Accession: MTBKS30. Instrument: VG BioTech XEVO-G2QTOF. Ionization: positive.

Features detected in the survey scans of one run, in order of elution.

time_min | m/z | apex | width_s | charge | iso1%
2.43 | 130.007 | 2.2e2 | 8 | - | -
2.43 | 383.061 | 1.5e2 | 2 | - | -
2.43 | 369.128 | 1.3e2 | 2 | - | -
2.44 | 177.055 | 4.5e2 | 6 | - | -
2.44 | 337.146 | 1.9e2 | 3 | - | -
2.44 | 251.138 | 1.4e2 | 4 | - | -
2.45 | 726.223 | 3.0e2 | 7 | - | -
2.45 | 382.057 | 2.8e2 | 8 | - | -
2.45 | 374.074 | 2.2e2 | 8 | - | -
2.46 | 296.151 | 6.1e2 | 5 | - | -
2.46 | 182.085 | 2.5e2 | 5 | - | -
2.46 | 747.135 | 2.1e2 | 7 | - | -
2.46 | 489.132 | 1.7e2 | 6 | - | -
2.46 | 737.165 | 1.3e2 | 7 | - | -
2.46 | 195.069 | 1.3e2 | 9 | - | -
2.48 | 179.033 | 5.9e2 | 5 | - | -
2.48 | 164.041 | 5.3e2 | 7 | - | -
2.48 | 689.189 | 4.8e2 | 9 | - | -
2.48 | 736.153 | 4.8e2 | 6 | - | -
2.48 | 135.045 | 4.5e2 | 5 | - | -
2.48 | 157.050 | 4.3e2 | 7 | - | -
2.48 | 1417.371 | 4.0e2 | 7 | - | -
2.48 | 295.062 | 3.4e2 | 7 | - | -
2.48 | 269.079 | 2.9e2 | 6 | - | -
2.48 | 354.094 | 2.6e2 | 7 | - | -
2.48 | 748.175 | 2.6e2 | 7 | 1 | 22
2.48 | 245.086 | 2.3e2 | 5 | - | -
2.48 | 693.172 | 2.3e2 | 7 | - | -
2.48 | 735.149 | 2.0e2 | 8 | - | -
2.52 | 339.155 | 3.3e2 | 5 | - | -
2.52 | 497.106 | 3.1e2 | 7 | - | -
2.52 | 141.956 | 2.5e2 | 10 | - | -
2.52 | 371.097 | 2.1e2 | 7 | - | -
2.52 | 147.930 | 1.8e2 | 10 | - | -
2.52 | 129.055 | 1.7e2 | 8 | - | -
2.52 | 151.037 | 1.4e2 | 5 | - | -
2.54 | 727.215 | 4.3e2 | 9 | - | -
2.54 | 387.203 | 3.6e2 | 6 | - | -
2.54 | 235.060 | 2.6e2 | 6 | - | -
2.54 | 747.168 | 2.5e2 | 9 | - | -
2.54 | 763.109 | 2.5e2 | 7 | - | -
2.54 | 690.160 | 2.2e2 | 8 | - | -
2.54 | 487.117 | 1.6e2 | 10 | - | -
2.54 | 725.187 | 1.4e2 | 3 | - | -
2.54 | 313.074 | 1.3e2 | 4 | - | -
2.55 | 240.160 | 3.9e2 | 3 | - | -
2.55 | 724.211 | 2.0e2 | 9 | - | -
2.56 | 182.986 | 4.0e2 | 13 | - | -
2.56 | 171.991 | 2.8e2 | 4 | - | -
2.56 | 130.050 | 1.9e2 | 14 | - | -
2.57 | 122.096 | 5.2e2 | 2 | - | -
2.57 | 139.040 | 4.2e2 | 9 | - | -
2.57 | 308.088 | 2.9e2 | 5 | - | -
2.57 | 726.212 | 2.0e2 | 3 | - | -
2.57 | 711.216 | 1.9e2 | 8 | - | -
2.57 | 721.157 | 1.8e2 | 7 | - | -
2.57 | 281.094 | 1.6e2 | 10 | - | -
2.58 | 342.216 | 4.9e2 | 4 | - | -
2.58 | 135.102 | 3.4e2 | 4 | - | -
2.59 | 113.063 | 2.2e2 | 5 | - | -
2.59 | 323.062 | 2.0e2 | 2 | - | -
2.59 | 706.190 | 1.3e2 | 5 | - | -
2.60 | 113.060 | 2.6e2 | 5 | - | -
2.60 | 708.165 | 2.0e2 | 6 | - | -
2.60 | 295.065 | 1.9e2 | 6 | - | -
2.60 | 113.966 | 1.8e2 | 11 | - | -
2.60 | 382.064 | 1.4e2 | 6 | - | -
2.60 | 381.058 | 1.4e2 | 5 | - | -
2.60 | 516.119 | 3.5e2 | 15 | - | -
2.61 | 115.075 | 1.6e2 | 6 | - | -
2.61 | 102.013 | 1.3e2 | 5 | - | -
2.62 | 692.184 | 6.1e2 | 5 | - | -
2.66 | 193.071 | 6.0e2 | 7 | - | -
2.66 | 763.115 | 4.7e2 | 8 | 1 | 33
2.66 | 147.066 | 3.3e2 | 4 | - | -
2.66 | 137.061 | 2.7e2 | 6 | - | -
2.66 | 762.137 | 2.6e2 | 3 | - | -
2.67 | 762.101 | 5.9e2 | 9 | 1 | 40
2.67 | 497.107 | 3.6e2 | 12 | - | -
2.67 | 335.075 | 3.5e2 | 8 | - | -
2.67 | 601.083 | 3.3e2 | 7 | - | -
2.67 | 871.225 | 3.2e2 | 6 | - | -
2.67 | 308.091 | 2.3e2 | 10 | - | -
2.67 | 728.673 | 2.2e2 | 5 | - | -
2.67 | 157.051 | 2.1e2 | 10 | - | -
2.67 | 1114.197 | 2.0e2 | 5 | - | -
2.67 | 148.058 | 1.8e2 | 9 | - | -
2.67 | 239.089 | 1.6e2 | 8 | - | -
2.69 | 325.085 | 5.1e2 | 7 | - | -
2.69 | 239.096 | 4.3e2 | 8 | - | -
2.69 | 135.043 | 3.0e2 | 3 | - | -
2.69 | 1118.185 | 2.1e2 | 5 | - | -
2.69 | 307.088 | 1.9e2 | 8 | - | -
2.69 | 707.221 | 1.7e2 | 7 | - | -
2.69 | 1061.290 | 1.7e2 | 5 | - | -
2.69 | 761.125 | 1.4e2 | 7 | - | -
2.71 | 1115.178 | 2.8e2 | 5 | - | -
2.71 | 1115.221 | 2.6e2 | 5 | - | -
2.71 | 111.045 | 1.3e2 | 15 | - | -
2.72 | 1063.307 | 3.3e2 | 9 | - | -
